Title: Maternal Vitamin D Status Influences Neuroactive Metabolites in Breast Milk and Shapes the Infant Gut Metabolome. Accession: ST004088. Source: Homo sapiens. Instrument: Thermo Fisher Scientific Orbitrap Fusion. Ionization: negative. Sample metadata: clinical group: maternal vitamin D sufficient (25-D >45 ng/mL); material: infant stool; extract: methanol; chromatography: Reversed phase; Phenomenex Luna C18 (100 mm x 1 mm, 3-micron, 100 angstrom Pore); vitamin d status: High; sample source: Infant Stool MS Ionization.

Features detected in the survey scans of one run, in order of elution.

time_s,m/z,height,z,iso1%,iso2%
1372,345.243,1.2e5,1,24,-
1372,100.934,3.8e4,-,-,-
1373,146.923,1.9e4,-,-,-
1374,321.243,6.9e4,1,23,-
1374,437.312,2.4e4,-,-,-
1375,115.921,5.0e4,-,-,-
1375,383.153,3.5e4,-,-,-
1375,362.983,2.4e4,-,-,-
1376,390.094,2.7e4,-,-,-
1377,158.082,1.1e5,-,-,-
1377,115.921,4.9e4,-,-,-
1377,362.956,2.7e4,-,-,-
1377,202.071,1.9e4,-,-,-
1378,370.296,2.6e4,1,17,-
1378,432.214,2.6e4,-,-,-
1378,243.197,3.1e4,1,21,-
1379,358.260,3.0e4,-,-,-
1379,566.346,2.1e4,1,38,-
1380,431.211,1.1e5,-,-,-
1380,117.929,5.3e4,-,-,-
1380,145.051,3.1e4,-,-,-
1380,146.923,2.0e4,-,-,-
1380,115.921,4.8e4,-,-,-
1381,362.982,2.5e4,-,-,-
1382,144.923,6.1e4,-,-,-
1382,100.934,4.2e4,-,-,-
1383,146.923,2.0e4,-,-,-
1384,112.986,8.5e4,-,-,-
1384,117.019,4.5e4,-,-,-
1384,362.956,2.7e4,-,-,-
1385,114.934,2.5e4,-,-,-
1386,117.929,5.7e4,-,-,-
1386,444.178,3.6e4,-,-,-
1386,362.983,2.7e4,-,-,-
1386,343.227,4.1e4,-,-,-
1386,146.923,1.9e4,-,-,-
1387,145.051,2.8e4,-,-,-
1388,429.195,3.7e4,-,-,-
1388,459.169,3.2e4,-,-,-
1389,362.956,2.8e4,-,-,-
1389,345.243,1.0e5,1,26,-
1390,399.286,3.0e4,1,28,-
1390,531.300,3.7e4,-,-,-
1391,112.986,8.9e4,-,-,-
1391,427.179,5.8e4,-,-,-
1391,362.983,2.7e4,-,-,-
1391,117.929,5.3e4,-,-,-
1391,146.923,1.8e4,-,-,-
1393,100.934,3.8e4,-,-,-
1394,112.986,8.0e4,-,-,-
1394,129.056,5.1e4,-,-,-
1394,144.923,6.4e4,-,-,-
1395,117.929,5.7e4,-,-,-
1395,146.923,2.0e4,-,-,-
1395,362.958,2.1e4,-,-,-
1396,587.287,6.0e4,1,35,8
1396,115.921,5.4e4,-,-,-
1397,336.159,5.0e4,-,-,-
1397,554.346,4.0e4,1,33,-
1399,115.921,5.2e4,-,-,-
1399,362.982,2.4e4,-,-,-
1400,112.986,8.0e4,-,-,-
1401,117.929,5.5e4,-,-,-
1401,293.179,1.9e4,-,-,-
1402,319.228,5.1e4,1,26,-
1402,397.168,4.6e4,-,-,-
1403,445.174,2.5e4,1,32,-
1404,362.956,2.5e4,-,-,-
1405,333.220,4.7e4,1,23,33
1405,595.494,9.0e4,1,44,10
1405,117.019,4.1e4,-,-,-
1405,442.166,3.1e4,-,-,-
1405,293.212,1.9e4,-,-,-
1406,129.056,4.3e4,-,-,-
1407,158.082,1.1e5,-,-,-
1407,112.986,6.8e4,-,-,-
1407,145.051,2.7e4,-,-,-
1407,513.289,1.9e4,-,-,-
1409,100.934,4.3e4,-,-,-
1409,117.929,5.1e4,-,-,-
1410,112.986,7.6e4,-,-,-
1410,115.921,5.1e4,-,-,-
1411,145.051,2.7e4,-,-,-
1412,115.921,5.5e4,-,-,-
1412,588.290,1.9e4,-,-,-
1412,428.174,1.9e4,-,-,-
1412,362.983,2.7e4,-,-,-
1412,396.236,1.9e4,1,23,-
1413,117.929,5.2e4,-,-,-
1415,115.921,5.2e4,-,-,-
1415,158.082,1.1e5,-,-,-
1416,285.243,6.4e4,-,-,-
1416,589.303,6.1e4,-,-,-
1416,146.923,2.0e4,-,-,-
1417,362.956,2.7e4,-,-,-
1417,112.986,7.9e4,-,-,-
1418,362.983,2.7e4,-,-,-
1418,132.923,2.0e4,-,-,-
1419,115.921,5.5e4,-,-,-
1419,590.306,2.2e4,-,-,-
1419,537.328,2.1e4,1,29,-
1420,117.929,5.1e4,-,-,-
1420,129.056,4.3e4,-,-,-
1421,100.934,3.4e4,-,-,-
1421,199.044,2.6e4,-,-,-
1421,465.274,2.0e4,1,23,27
1422,497.284,4.2e4,-,-,-
1422,487.237,2.9e4,1,25,-
1422,399.148,2.7e4,-,-,-
1422,529.222,5.0e4,1,26,-
1423,362.956,2.8e4,-,-,-
1424,117.929,5.5e4,-,-,-
1424,112.986,7.9e4,-,-,-
1424,115.921,5.7e4,-,-,-
1426,158.082,1.2e5,-,-,-
1426,362.958,2.2e4,-,-,-
1428,145.051,2.9e4,-,-,-
1430,585.271,2.4e4,1,52,-
1430,410.327,1.8e4,1,27,-
1430,396.236,3.1e4,1,20,-
1430,362.983,2.9e4,-,-,-
1430,399.286,2.0e4,1,32,-
1430,362.955,2.5e4,-,-,-
1431,100.934,4.7e4,-,-,-
1432,117.929,5.6e4,-,-,-
1434,146.923,2.0e4,-,-,-
1435,144.067,5.0e4,-,-,-
1435,590.306,3.3e4,1,25,-
1435,362.982,2.7e4,-,-,-
1436,146.923,2.1e4,-,-,-
1436,444.312,1.9e4,-,-,-
1438,112.986,8.6e4,-,-,-
1439,117.019,3.9e4,-,-,-
1439,463.966,1.2e5,-,-,-
1439,589.303,8.4e4,-,-,-
1440,389.231,1.8e4,-,-,-
1440,362.956,3.0e4,-,-,-
1441,144.923,6.6e4,-,-,-
1441,443.174,5.9e4,-,-,-
1441,100.934,4.4e4,-,-,-
1441,146.923,2.2e4,-,-,-
1441,265.148,3.6e4,-,-,-
1443,485.221,4.3e4,-,-,-
1444,117.929,5.9e4,-,-,-
1445,257.212,2.5e4,-,-,-
1445,419.977,1.9e4,-,-,-
1446,372.275,2.2e4,-,-,-
1446,202.071,1.9e4,-,-,-
1449,568.362,1.2e5,1,31,7
1449,362.956,3.0e4,-,-,-
1450,158.082,1.1e5,-,-,-
1451,202.084,2.6e4,-,-,-
1451,202.084,1.9e4,-,-,-
1451,100.934,4.5e4,-,-,-
1451,262.976,1.8e4,-,-,-
1452,537.328,7.8e4,1,31,-
1452,115.921,6.4e4,-,-,-
1452,391.288,3.3e4,-,-,-
1452,347.171,5.8e4,1,13,-
1452,362.980,2.7e4,-,-,-
1453,146.923,1.9e4,-,-,-
1455,112.986,8.7e4,-,-,-
1456,100.934,4.5e4,-,-,-
1456,129.056,3.7e4,-,-,-
1456,413.302,2.8e4,1,20,-
1456,145.051,2.7e4,-,-,-
1456,362.959,2.3e4,-,-,-
1456,362.983,2.9e4,-,-,-
1456,146.923,1.8e4,-,-,-
1458,385.149,2.0e4,-,-,-
1461,117.929,6.0e4,-,-,-
1461,100.934,3.9e4,-,-,-
1461,321.243,6.5e4,1,19,-
1463,257.212,2.6e4,1,18,-
1463,531.300,2.6e4,-,-,-
1463,362.955,3.3e4,-,-,-
1465,117.929,6.0e4,1,11,-
1465,114.934,2.7e4,-,-,-
1465,100.934,4.7e4,-,-,-
1465,587.287,4.4e4,1,44,-
1465,519.391,3.4e4,-,-,-
1466,192.929,3.0e4,-,-,-
1466,146.923,1.8e4,-,-,-
1468,100.933,4.3e4,-,-,-
1468,112.986,8.4e4,-,-,-
1469,277.181,2.2e4,-,-,-
1470,144.923,7.4e4,-,-,-
1470,100.934,5.0e4,-,-,-
1470,362.956,2.9e4,-,-,-
1470,115.921,6.9e4,-,-,-
1471,129.056,3.6e4,-,-,-
1472,144.067,4.5e4,-,-,-
1472,145.051,2.5e4,-,-,-
1472,146.923,1.9e4,-,-,-
1473,362.983,2.8e4,-,-,-
1473,480.309,1.1e5,1,23,5
1473,475.343,4.9e4,-,-,-
1477,323.259,3.5e4,1,21,-
1478,117.019,3.6e4,-,-,-
1480,558.333,3.4e4,1,28,26
